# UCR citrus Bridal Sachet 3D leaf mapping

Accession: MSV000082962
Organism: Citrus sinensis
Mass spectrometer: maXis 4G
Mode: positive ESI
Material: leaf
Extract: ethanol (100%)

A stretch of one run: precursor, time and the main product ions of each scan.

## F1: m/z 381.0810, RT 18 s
381.080 999
379.137 139
379.084 9
267.004 8
233.026 13
221.149 9
201.017 10
117.072 7
116.068 52
85.023 9

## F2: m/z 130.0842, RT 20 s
130.084 999
119.055 16
114.037 13
112.071 12
88.949 13
86.091 22
85.085 14
85.066 13
84.078 374
84.041 76

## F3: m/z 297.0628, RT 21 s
280.119 123
246.974 109
237.046 127
229.052 112
200.049 134
187.028 109
177.061 217
161.988 116
155.085 152
105.031 999

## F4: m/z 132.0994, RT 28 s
132.099 552
129.050 67
121.044 122
113.061 47
93.034 125
86.122 80
86.093 999
85.062 155
75.023 72

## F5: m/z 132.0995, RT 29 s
132.099 713
130.021 136
126.019 110
120.032 99
105.034 81
87.095 110
86.093 999
75.017 48

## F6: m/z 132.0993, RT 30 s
132.101 689
130.018 102
115.071 92
112.008 105
86.114 92
86.093 999
86.066 69
85.080 86

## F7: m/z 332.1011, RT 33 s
315.070 165
311.060 131
211.075 101
150.061 116
149.057 146
147.028 143
123.042 304
106.037 218
105.031 999
101.018 131

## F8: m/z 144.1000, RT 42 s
144.099 999
109.100 58
97.102 65

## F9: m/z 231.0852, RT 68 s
231.086 999
217.065 88
211.075 71
211.036 88
177.046 71
171.097 88
170.050 85
167.027 98
149.941 81
127.033 105

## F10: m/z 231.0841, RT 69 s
231.084 999
197.059 128
196.011 78
187.088 83
175.040 63
151.061 95
134.973 72
105.024 54
89.967 69

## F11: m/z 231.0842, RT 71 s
231.086 999
192.065 119
185.045 72
179.147 119
160.989 107
156.083 92
140.054 123
124.037 76

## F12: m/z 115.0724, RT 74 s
115.072 999
110.949 34
108.958 97
97.062 540
97.035 44

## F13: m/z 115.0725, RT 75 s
115.074 999
98.069 81
97.087 81
97.061 712
90.945 45

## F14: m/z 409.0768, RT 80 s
409.078 999
407.186 143
307.040 82
254.027 106
245.993 80
233.029 436
199.037 378
177.055 615
147.053 101
105.028 91

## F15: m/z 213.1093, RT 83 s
213.109 999
202.067 64
200.076 52
197.981 47
195.138 52
185.173 47
185.061 71
161.068 57
137.056 184
132.952 52

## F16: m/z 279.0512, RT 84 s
239.049 202
232.037 125
206.100 207
181.047 120
177.061 235
177.039 125
146.060 115
133.054 197
106.034 139
105.031 999

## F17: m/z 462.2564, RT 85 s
462.256 161
290.183 47
284.180 122
283.176 999
221.138 33
177.112 94
175.104 37
154.084 33
133.078 47
89.056 173

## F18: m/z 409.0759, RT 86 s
409.079 999
407.190 162
335.124 74
255.001 66
233.026 415
199.035 162
177.053 595
162.057 157
145.026 145
127.035 99

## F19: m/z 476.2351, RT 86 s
476.234 163
459.275 52
319.139 85
297.157 999
279.145 63
251.152 111
175.094 62
163.096 69
133.080 59
89.057 77

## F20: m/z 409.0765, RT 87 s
409.078 999
407.192 75
260.123 81
233.026 401
211.133 58
199.041 210
177.054 367
162.054 66
145.025 82
117.029 54

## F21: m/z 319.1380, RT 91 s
319.138 999
317.126 39
261.124 71
243.019 46
231.073 45
195.051 42
171.097 138
149.021 38
107.035 43
105.034 49

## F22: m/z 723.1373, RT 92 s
411.087 72
410.078 160
409.077 999
337.053 234
259.116 199
233.025 193
199.036 76
178.061 103
177.054 671
147.036 69

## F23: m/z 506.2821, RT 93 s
506.284 320
334.041 42
328.204 162
327.202 999
221.139 52
177.109 80
177.050 59
159.094 55
133.084 376
89.056 220

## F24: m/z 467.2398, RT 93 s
467.239 999
465.187 133
402.140 109
367.039 103
350.186 112
315.104 127
225.141 118
160.075 266
158.032 112
97.034 89

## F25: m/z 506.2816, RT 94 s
506.286 563
503.215 155
341.177 209
327.200 999
207.062 368
177.115 236
135.118 125
105.024 118
103.036 128
89.053 142

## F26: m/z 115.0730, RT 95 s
115.072 999
108.953 75
97.060 354
90.943 110

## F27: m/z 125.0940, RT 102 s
125.094 999
110.072 97
107.079 334
81.066 233

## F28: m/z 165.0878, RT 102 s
165.088 999
134.057 105
125.993 82
124.082 78
93.058 65

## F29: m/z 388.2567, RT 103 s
388.254 108
371.268 82
371.226 521
225.146 85
178.056 165
177.114 135
177.055 999
145.028 158
133.084 84
89.056 102

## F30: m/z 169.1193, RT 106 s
169.119 999
167.053 64
155.038 73
153.097 93
151.972 75
150.088 110
111.076 70
109.064 64
93.023 64
81.064 73

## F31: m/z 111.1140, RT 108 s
111.114 999
95.078 42
93.060 46
83.083 178
78.031 22

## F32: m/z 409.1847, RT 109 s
409.182 636
407.258 76
407.191 999
349.185 124
233.027 58
229.116 71
228.099 54
223.130 57
188.103 65
162.054 79

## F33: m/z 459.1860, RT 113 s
459.190 999
457.165 563
415.195 222
413.185 193
289.054 132
179.108 119
177.101 166
177.053 159
167.112 124
133.083 214

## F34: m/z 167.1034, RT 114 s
167.105 999
162.003 44
153.058 85
151.092 63
144.000 116
125.979 56
123.113 66
121.099 69
109.064 110
87.041 66

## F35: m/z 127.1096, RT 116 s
127.110 999
110.102 13
109.098 851
109.066 42
99.040 18
87.954 21
84.959 17
81.067 21

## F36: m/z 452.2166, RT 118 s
452.216 999
393.212 281
283.179 352
271.116 288
217.158 288
189.126 612
167.104 493
149.096 345
127.038 281
121.099 478

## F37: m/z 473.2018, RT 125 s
473.207 854
471.197 257
459.279 999
225.148 564
207.138 796
207.069 340
189.126 290
175.036 286
121.098 286
109.101 290

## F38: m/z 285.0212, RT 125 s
283.096 69
259.978 65
252.068 74
237.149 65
191.037 81
157.013 139
156.011 999
108.043 357
103.073 91
95.049 69

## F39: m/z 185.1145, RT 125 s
185.112 999
181.955 112
167.105 83
148.953 83
145.103 83
133.102 79
123.079 79
120.979 94
118.941 105
117.929 83

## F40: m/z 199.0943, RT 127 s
199.096 999
195.002 74
182.042 93
176.014 97
163.109 78
151.114 145
123.075 178
122.063 93
100.080 71
99.078 119

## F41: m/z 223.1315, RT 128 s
223.131 999
209.038 166
207.155 89
195.100 106
194.036 114
181.039 89
155.034 97
151.106 102
119.086 126
81.065 97

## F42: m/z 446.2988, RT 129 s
446.297 615
429.269 999
265.107 153
197.115 224
179.108 206
166.091 185
165.086 199
163.069 224
131.047 167
89.054 281

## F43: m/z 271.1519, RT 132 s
271.153 999
249.036 16
247.087 106
245.950 16
213.061 16
200.111 17
189.075 18
178.142 16
152.056 20
133.018 23

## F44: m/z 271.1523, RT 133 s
271.153 999
265.095 26
250.091 13
247.087 126
218.064 15
181.088 12
181.024 15
177.086 13
131.050 17
107.079 12

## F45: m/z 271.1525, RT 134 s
271.153 999
249.081 15
247.092 35
243.027 14
229.070 17
201.082 16
199.115 14
151.075 13
133.142 19
81.067 15

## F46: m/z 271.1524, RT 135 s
271.153 999
263.102 13
261.097 9
252.087 9
251.082 7
249.113 11
248.092 9
247.083 13
227.014 9
133.073 10

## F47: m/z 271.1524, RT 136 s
271.153 999
247.083 30
244.099 12
235.076 12
209.021 11
200.036 10
196.089 12
147.080 11
127.037 13
123.075 10

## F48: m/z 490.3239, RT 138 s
490.330 606
488.214 267
487.212 999
473.294 632
273.151 244
207.068 174
147.102 191
133.084 199
121.100 169
103.070 244

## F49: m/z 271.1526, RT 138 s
271.153 999
260.092 10
247.086 8
227.155 6
211.130 10
195.025 7
179.074 7
162.985 6
151.069 7
81.066 6

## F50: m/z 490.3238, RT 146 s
490.328 999
488.273 196
488.220 212
487.211 835
473.306 619
207.066 264
147.100 491
139.115 252
103.072 284
89.055 420

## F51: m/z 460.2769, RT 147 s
460.278 350
445.116 232
427.104 242
409.096 166
397.097 140
367.080 166
343.080 999
328.061 295
327.087 173
313.071 429

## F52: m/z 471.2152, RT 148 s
471.214 999
426.156 194
321.078 117
231.050 96
207.145 105
191.131 91
160.075 96
131.083 91
127.035 93
105.029 98

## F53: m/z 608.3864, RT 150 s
608.392 999
592.363 388
591.363 888
463.111 244
303.086 232
303.055 451
301.072 695
175.109 180
127.037 205
89.057 253

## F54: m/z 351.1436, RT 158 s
351.141 683
341.075 61
313.174 51
289.056 51
285.062 74
271.062 158
265.142 167
247.131 999
207.084 61
126.999 206

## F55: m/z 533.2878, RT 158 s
533.287 999
518.324 63
517.320 179
367.128 58
207.064 71
205.137 42
160.076 69
147.101 98
133.083 75
103.075 72

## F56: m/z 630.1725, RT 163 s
630.177 177
627.359 288
476.118 301
465.146 235
449.146 246
304.092 191
303.088 999
177.054 118
153.017 215
147.065 108

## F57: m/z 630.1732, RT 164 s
630.173 108
628.369 108
627.356 296
476.119 263
465.136 208
449.145 193
304.091 133
303.088 999
177.054 111
153.017 136

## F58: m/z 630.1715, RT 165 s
628.360 104
627.356 371
476.116 230
465.141 119
449.147 188
304.090 158
303.087 999
177.054 117
153.018 152
85.025 123

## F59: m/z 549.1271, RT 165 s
549.132 999
531.305 273
413.176 284
343.086 722
313.080 288
251.131 302
233.116 487
207.063 229
187.118 288
143.069 262

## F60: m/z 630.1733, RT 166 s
630.171 250
627.356 257
476.120 240
465.141 135
449.148 175
304.090 140
303.088 999
153.016 119
129.053 108
85.025 137

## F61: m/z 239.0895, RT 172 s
239.088 999
221.161 110
211.027 37
152.114 40
135.121 77
133.082 67

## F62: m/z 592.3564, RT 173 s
592.355 999
575.329 172
369.122 136
347.085 266
343.122 133
287.054 279
269.136 149
181.081 152
145.028 140
87.041 152

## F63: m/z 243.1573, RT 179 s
243.157 999
224.160 24
211.117 42
201.079 42
199.105 19
177.036 31
165.084 37
147.115 20
135.115 43
118.069 36

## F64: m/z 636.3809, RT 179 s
636.384 999
633.200 232
622.259 173
265.143 182
207.063 263
169.121 218
149.095 168
145.098 173
103.075 204
103.037 277

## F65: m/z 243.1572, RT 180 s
243.157 999
241.141 42
229.039 42
197.115 38
188.041 42
168.146 36
167.070 45
159.112 49
158.999 36
143.084 31

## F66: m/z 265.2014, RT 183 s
265.204 218
234.180 91
225.046 88
223.014 106
179.052 91
175.132 148
162.051 109
161.042 91
149.111 102
117.088 999

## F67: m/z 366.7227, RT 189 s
207.065 716
190.094 254
188.101 355
177.114 384
166.090 319
161.130 243
151.090 307
147.099 313
133.085 402
89.057 999

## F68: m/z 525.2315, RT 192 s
525.236 999
523.285 68
523.225 94
507.216 89
345.299 65
309.278 84
289.051 248
287.036 110
177.053 64
159.116 59

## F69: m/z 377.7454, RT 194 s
375.236 508
265.164 256
177.111 706
147.105 289
146.093 347
133.084 999
103.072 607
102.065 322
89.057 855
80.049 264

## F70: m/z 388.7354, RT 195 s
380.221 629
195.109 399
188.103 539
177.112 567
151.086 578
147.100 399
144.075 522
133.083 859
103.073 578
89.056 999

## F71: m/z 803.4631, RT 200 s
803.462 999
800.519 129
799.508 179
348.087 57
347.079 124
281.178 51
195.064 70
133.084 58
103.073 52
87.052 52

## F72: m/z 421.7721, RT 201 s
420.222 327
419.264 999
405.226 129
307.133 151
199.117 125
177.108 272
177.097 209
166.049 129
133.082 213
103.071 213

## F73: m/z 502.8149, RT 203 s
257.179 293
237.183 432
231.049 259
221.153 447
217.160 462
177.111 378
177.056 999
163.112 298
147.101 273
89.054 363

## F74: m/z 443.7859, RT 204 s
441.234 214
441.090 214
425.200 174
287.165 165
221.139 388
177.109 165
175.093 165
133.083 334
103.072 999
79.047 187

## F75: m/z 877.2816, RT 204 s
873.494 173
449.154 144
431.136 302
303.086 999
267.089 229
249.080 182
207.063 234
177.058 208
127.034 188
105.030 161

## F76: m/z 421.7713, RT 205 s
419.264 301
243.155 161
221.137 440
191.123 184
177.113 571
155.102 166
147.100 277
133.083 842
103.073 999
89.055 499

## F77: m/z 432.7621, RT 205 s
424.248 462
421.770 370
243.150 301
221.140 392
210.119 344
177.111 843
155.100 360
133.084 999
103.074 301
89.057 650

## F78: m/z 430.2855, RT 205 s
422.270 322
421.777 788
419.375 307
221.142 391
177.112 270
166.091 439
147.100 629
133.085 824
103.072 999
89.056 824

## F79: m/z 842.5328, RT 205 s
842.530 999
839.300 100
826.521 103
825.516 74
273.143 81
217.069 68
177.059 201
133.084 167
109.099 74
89.055 71

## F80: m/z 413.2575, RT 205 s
391.095 163
274.138 176
265.100 167
164.101 150
147.103 189
146.093 261
133.083 999
103.073 287
89.056 742
80.051 343

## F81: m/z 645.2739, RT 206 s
645.275 999
643.294 146
483.214 222
303.119 85
289.103 76
281.180 115
224.011 78
207.065 163
177.057 104
171.035 146

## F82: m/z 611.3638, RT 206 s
328.287 287
327.291 999
309.282 723
307.265 454
303.090 212
292.272 248
291.267 619
289.253 434
149.130 258
145.050 229

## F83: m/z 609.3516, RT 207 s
607.267 201
327.289 203
325.276 334
307.264 999
291.269 168
290.256 157
289.254 418
271.240 225
165.125 170
123.115 183

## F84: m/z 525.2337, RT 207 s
525.234 999
523.304 59
523.244 90
523.213 103
482.247 63
481.258 110
298.175 63
289.051 59
191.073 69
177.049 73

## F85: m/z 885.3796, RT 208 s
885.376 999
385.180 113
331.154 78
330.146 195
217.130 59
185.088 62
157.094 131
147.051 63
146.057 117
137.069 67

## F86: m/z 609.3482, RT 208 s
607.272 257
369.152 247
327.288 302
325.275 347
308.272 297
307.264 999
303.088 281
289.253 856
207.069 209
123.116 430

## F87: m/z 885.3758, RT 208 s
885.376 999
385.169 83
330.147 187
312.130 89
261.121 137
207.061 77
177.049 111
157.098 97
146.059 197
118.061 92

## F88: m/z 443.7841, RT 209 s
221.138 465
199.134 279
177.113 471
173.095 207
155.099 221
151.084 203
147.102 519
133.083 650
103.071 777
89.055 999

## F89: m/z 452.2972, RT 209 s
450.142 344
443.789 811
288.086 999
245.080 391
203.066 523
177.112 528
133.082 721
103.073 815
102.065 288
89.057 485

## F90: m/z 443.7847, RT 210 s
441.232 240
441.090 197
275.194 228
228.146 190
199.129 362
177.115 397
162.104 281
133.084 493
103.073 727
89.056 999

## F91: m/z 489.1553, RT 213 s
480.653 320
480.152 148
399.113 107
326.090 215
199.135 99
177.055 999
165.088 241
145.027 253
121.096 110
95.084 119

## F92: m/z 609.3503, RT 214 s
325.277 362
323.259 303
308.266 290
307.265 999
305.246 249
289.254 578
277.253 210
271.241 191
153.129 183
123.114 298

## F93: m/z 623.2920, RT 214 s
323.261 52
307.266 50
300.189 90
299.186 290
282.181 168
281.176 999
208.140 37
207.138 139
189.121 27
171.114 46

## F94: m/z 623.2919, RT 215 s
323.259 59
307.262 53
305.250 54
300.192 84
299.187 505
282.177 159
281.176 999
207.138 164
189.128 45
147.115 53

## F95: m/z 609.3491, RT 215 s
343.289 221
325.277 494
323.257 248
307.262 999
305.247 336
303.086 204
289.255 637
277.249 189
271.243 188
169.123 185

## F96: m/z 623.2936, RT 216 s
376.666 128
305.254 205
299.186 663
282.180 304
281.175 999
207.137 333
207.063 110
189.127 157
147.119 122
121.099 116

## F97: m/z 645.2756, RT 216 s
645.276 999
483.225 235
377.169 68
351.087 63
303.148 148
301.126 66
285.126 166
257.132 68
255.162 54
215.143 55

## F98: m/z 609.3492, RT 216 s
607.408 403
606.416 596
361.085 381
323.266 317
307.266 999
305.249 441
289.253 460
207.064 471
123.114 302
121.097 354

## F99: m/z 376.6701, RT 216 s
376.670 999
374.736 52
355.155 125
354.664 298
354.168 56
340.657 53
333.658 63
309.150 58
300.129 63
186.073 59

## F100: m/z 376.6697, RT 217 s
376.671 999
355.665 163
354.656 229
336.172 103
326.166 132
322.109 97
240.147 94
201.049 100
191.077 94
115.074 122
